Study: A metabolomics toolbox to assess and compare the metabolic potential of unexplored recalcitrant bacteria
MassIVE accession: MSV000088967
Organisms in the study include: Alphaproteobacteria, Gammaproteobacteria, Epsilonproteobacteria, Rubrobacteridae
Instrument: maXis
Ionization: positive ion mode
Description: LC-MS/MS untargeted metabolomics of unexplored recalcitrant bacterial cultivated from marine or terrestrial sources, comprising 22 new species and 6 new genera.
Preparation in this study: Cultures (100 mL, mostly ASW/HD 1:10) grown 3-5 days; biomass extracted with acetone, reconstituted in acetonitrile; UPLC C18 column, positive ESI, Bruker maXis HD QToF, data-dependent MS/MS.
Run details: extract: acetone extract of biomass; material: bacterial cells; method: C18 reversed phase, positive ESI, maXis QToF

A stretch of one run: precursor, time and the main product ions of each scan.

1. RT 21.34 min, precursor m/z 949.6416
strong (>30%): 949.6407
weak (<5%): 226.9515 639.3549 947.6296

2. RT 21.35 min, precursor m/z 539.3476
strong (>30%): 539.3470
weak (<5%): 90.9768 311.2955 312.2974 508.3286 508.8317

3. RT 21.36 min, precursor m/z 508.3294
strong (>30%): 508.3288
weak (<5%): 311.2946 337.3100 467.3488

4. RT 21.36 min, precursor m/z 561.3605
strong (>30%): 561.3603
weak (<5%): 311.2945 312.2964 530.3441 530.8434

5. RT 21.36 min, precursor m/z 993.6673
strong (>30%): 993.6670
weak (<5%): 90.9766 226.9500 683.3815 684.3880 991.6668

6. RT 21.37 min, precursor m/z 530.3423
strong (>30%): 530.3416
weak (<5%): 311.2935 312.2983 337.3099 495.3208

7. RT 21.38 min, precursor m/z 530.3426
strong (>30%): 530.3414
weak (<5%): 311.2948 337.3100 495.3174

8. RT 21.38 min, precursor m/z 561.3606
strong (>30%): 561.3603
weak (<5%): 311.2935 312.2980 530.3433 530.8448

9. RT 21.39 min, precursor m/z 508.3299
strong (>30%): 508.3288
weak (<5%): 337.3093 467.3492 468.3532

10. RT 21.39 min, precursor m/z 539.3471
strong (>30%): 539.3469
weak (<5%): 89.0598 90.9766 265.9620 311.2957 312.2972 508.3282 508.8341

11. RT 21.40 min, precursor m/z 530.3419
strong (>30%): 530.3419
weak (<5%): 311.2950 337.3102 338.3137

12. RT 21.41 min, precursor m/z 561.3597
strong (>30%): 561.3599
medium (5-30%): 530.3412
weak (<5%): 311.2947 312.2979 530.8423

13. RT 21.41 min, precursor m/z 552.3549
strong (>30%): 552.3541
weak (<5%): 311.2939 337.3109 517.3332 549.8517 550.3491 550.6276

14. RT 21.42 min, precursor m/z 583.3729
strong (>30%): 583.3728
medium (5-30%): 552.3539
weak (<5%): 226.9512 311.2950 312.2995 549.3493 552.8542

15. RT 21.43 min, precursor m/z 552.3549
strong (>30%): 552.3546
weak (<5%): 311.2949 337.3102 517.3327 549.8517 550.3531

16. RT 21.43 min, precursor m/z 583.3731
strong (>30%): 583.3732
medium (5-30%): 552.3558
weak (<5%): 226.9508 311.2928 312.2994 549.3501 552.8575

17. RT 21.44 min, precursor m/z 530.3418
strong (>30%): 530.3412
weak (<5%): 226.9511 337.3103 527.8372 528.3395

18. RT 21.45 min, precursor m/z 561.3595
strong (>30%): 561.3598
weak (<5%): 311.2949 530.3410 530.8437

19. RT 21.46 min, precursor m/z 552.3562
strong (>30%): 552.3548
weak (<5%): 337.3107 338.3143 549.8515 550.3532 550.8513

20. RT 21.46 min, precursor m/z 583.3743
strong (>30%): 583.3729
medium (5-30%): 552.3544
weak (<5%): 90.9760 226.9505 242.9236 311.2943 549.3494 552.8565

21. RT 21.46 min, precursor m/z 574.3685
strong (>30%): 574.3677
weak (<5%): 337.3090 539.3420 571.8618 572.3654 572.8668

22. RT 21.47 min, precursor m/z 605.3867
strong (>30%): 605.3864
medium (5-30%): 574.3683
weak (<5%): 90.9762 226.9526 265.9633 311.2944 571.3556 574.8713

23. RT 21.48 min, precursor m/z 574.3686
strong (>30%): 574.3679
weak (<5%): 337.3099 571.8648 572.3661 572.8679

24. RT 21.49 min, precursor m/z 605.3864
strong (>30%): 605.3860
medium (5-30%): 574.3679
weak (<5%): 90.9769 226.9500 265.9609 311.2947 574.8673 575.3716

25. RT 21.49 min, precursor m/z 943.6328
strong (>30%): 943.6298
medium (5-30%): 90.9764 226.9508 808.5826
weak (<5%): 158.9636

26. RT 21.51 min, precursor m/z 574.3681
strong (>30%): 574.3672
weak (<5%): 337.3105 338.3136 571.8660

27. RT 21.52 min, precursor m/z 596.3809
strong (>30%): 596.3805
weak (<5%): 226.9523 337.3091 593.8834 594.3802

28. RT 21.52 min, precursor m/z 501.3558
strong (>30%): 226.9514 501.3550
medium (5-30%): 90.9765 158.9639

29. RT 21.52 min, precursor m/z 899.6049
strong (>30%): 899.6041
medium (5-30%): 90.9766
weak (<5%): 226.9516

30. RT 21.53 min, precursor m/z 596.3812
strong (>30%): 596.3809
weak (<5%): 226.9522 256.9620 337.3087 561.8639

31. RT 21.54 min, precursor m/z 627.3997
strong (>30%): 627.4006
medium (5-30%): 596.3810 596.8839

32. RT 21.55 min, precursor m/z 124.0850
strong (>30%): 124.0869
medium (5-30%): 122.0963
weak (<5%): 64.9266 77.0388 79.0539 82.0648 83.0605 106.0651 107.0719

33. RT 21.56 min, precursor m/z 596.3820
strong (>30%): 596.3807
weak (<5%): 226.9511 256.9619 337.3101 594.3867

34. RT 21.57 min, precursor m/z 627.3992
strong (>30%): 627.4003
medium (5-30%): 596.3806 596.8838
weak (<5%): 311.2958

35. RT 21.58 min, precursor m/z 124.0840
strong (>30%): 124.0868
medium (5-30%): 83.0600 122.0963
weak (<5%): 62.9286 77.0379 79.0539 82.0641 106.0654 107.0727

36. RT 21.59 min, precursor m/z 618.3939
strong (>30%): 618.3940
weak (<5%): 616.3948

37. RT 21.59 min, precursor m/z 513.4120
strong (>30%): 513.4117
weak (<5%): 242.9258

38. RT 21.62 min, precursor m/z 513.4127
strong (>30%): 513.4124
weak (<5%): 226.9512 242.9261

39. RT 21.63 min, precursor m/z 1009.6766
strong (>30%): 1009.6766
medium (5-30%): 90.9765 158.9645 226.9514 808.5786

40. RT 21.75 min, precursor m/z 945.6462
strong (>30%): 945.6461
weak (<5%): 226.9522 808.5798
